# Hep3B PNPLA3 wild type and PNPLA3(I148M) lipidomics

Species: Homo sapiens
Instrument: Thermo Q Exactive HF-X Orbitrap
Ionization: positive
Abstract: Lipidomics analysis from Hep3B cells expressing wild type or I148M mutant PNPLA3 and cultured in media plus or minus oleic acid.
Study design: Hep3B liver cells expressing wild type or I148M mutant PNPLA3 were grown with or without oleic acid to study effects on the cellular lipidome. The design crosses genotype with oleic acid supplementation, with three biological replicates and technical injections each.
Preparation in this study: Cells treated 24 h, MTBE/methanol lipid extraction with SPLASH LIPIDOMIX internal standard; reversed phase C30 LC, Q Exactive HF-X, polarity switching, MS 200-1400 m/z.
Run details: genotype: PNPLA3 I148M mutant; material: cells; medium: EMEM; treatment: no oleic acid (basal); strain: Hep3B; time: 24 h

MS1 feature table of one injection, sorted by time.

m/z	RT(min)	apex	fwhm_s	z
1516.0385	9.43	6.7e5	5	-
1525.0116	9.43	6.3e5	5	-
1645.0300	9.43	6.3e5	4	-
880.5853	9.45	2.5e6	12	1
874.5569	9.45	1.4e6	11	-
724.4920	9.45	1.1e6	9	1
214.4711	9.46	1.2e6	32	-
1492.0371	9.46	8.0e5	10	1
704.3882	9.46	6.4e5	7	-
1458.0503	9.47	9.8e5	11	1
776.5189	9.49	6.6e6	12	-
649.5181	9.49	5.4e6	10	1
711.0351	9.49	9.6e5	16	-
875.5605	9.49	6.7e5	12	-
662.4750	9.50	7.5e6	9	1
909.5473	9.50	2.3e6	9	1
698.5562	9.50	9.4e5	9	-
715.5101	9.50	7.5e5	27	-
521.4567	9.52	9.7e5	10	-
1485.0702	9.52	9.4e5	12	-
792.4903	9.52	7.6e5	13	-
1456.0339	9.52	7.3e5	8	-
777.5225	9.53	3.1e6	15	-
1434.0513	9.53	2.4e6	14	1
931.5298	9.53	8.3e5	9	1
1460.0669	9.55	1.8e6	18	-
704.6170	9.55	9.2e5	12	-
740.0128	9.55	7.9e5	13	-
729.0210	9.55	7.7e5	12	-
750.5067	9.56	5.9e6	7	1
677.5591	9.56	3.3e6	12	1
730.4612	9.56	2.9e6	26	-
769.4976	9.58	1.8e6	15	-
753.0199	9.58	7.6e5	10	1
608.4643	9.59	3.6e6	13	1
623.5024	9.59	2.4e6	8	-
774.5717	9.59	2.1e6	27	-
830.4978	9.59	1.9e6	9	1
1539.0472	9.59	6.3e5	10	-
566.4180	9.61	5.7e6	8	1
549.4870	9.61	3.1e6	7	-
752.5807	9.61	8.2e5	7	-
1461.0702	9.62	1.4e6	20	-
1484.0649	9.64	9.8e5	13	-
571.4705	9.64	9.2e5	3	-
775.5760	9.64	9.1e5	21	-
801.5965	9.64	8.5e5	18	1
730.8994	9.64	6.8e5	16	-
773.5312	9.65	1.1e6	6	-
770.4973	9.65	7.9e5	14	-
1540.0477	9.65	6.7e5	4	-
833.5745	9.65	6.3e5	18	-
852.5589	9.67	7.5e6	9	1
768.4931	9.67	3.2e6	16	-
547.4714	9.67	3.0e6	7	1
790.5567	9.67	2.6e6	22	-
818.5076	9.67	1.5e6	12	1
857.5142	9.67	1.3e6	8	1
1510.0841	9.67	1.2e6	14	1
710.4738	9.67	1.0e6	6	-
856.5104	9.67	9.1e5	9	-
1418.0205	9.67	8.9e5	8	1
724.7997	9.68	2.1e6	16	-
736.3432	9.68	2.1e6	15	-
774.2177	9.68	1.0e6	10	-
725.7919	9.68	9.7e5	19	-
737.3591	9.68	9.6e5	16	-
786.9672	9.68	8.3e5	9	-
1462.0758	9.68	7.8e5	15	-
736.5460	9.68	7.3e5	13	1
730.4767	9.70	2.8e6	21	1
731.4649	9.70	1.4e6	27	-
780.4695	9.70	1.2e6	13	1
924.2693	9.70	1.2e6	6	1
712.5429	9.74	1.4e6	18	-
214.4740	9.74	1.1e6	12	-
1564.0531	9.74	7.4e5	12	-
881.5146	9.76	4.8e6	5	1
788.5223	9.76	3.9e6	9	1
1040.6737	9.76	2.6e6	6	1
1589.0621	9.76	1.3e6	7	1
313.2734	9.76	9.9e5	6	-
708.5536	9.76	9.5e5	12	1
761.5328	9.76	6.1e5	4	-
369.3512	9.76	6.0e5	23	-
1227.7563	9.77	6.0e6	6	1
750.5635	9.77	3.6e6	13	1
1597.0323	9.77	2.5e6	5	1
760.4868	9.77	2.2e6	5	1
1249.7380	9.77	2.1e6	6	1
798.5626	9.77	1.5e6	12	1
1735.0834	9.77	1.5e6	4	1
325.2735	9.77	1.0e6	10	-
721.5858	9.77	1.0e6	11	1
1518.0530	9.77	8.3e5	9	1
897.4805	9.77	8.1e5	5	-
597.4877	9.79	5.8e6	7	1
1244.7829	9.79	2.7e6	7	1
1761.1011	9.79	1.4e6	5	1
760.5816	9.79	1.2e6	124	-
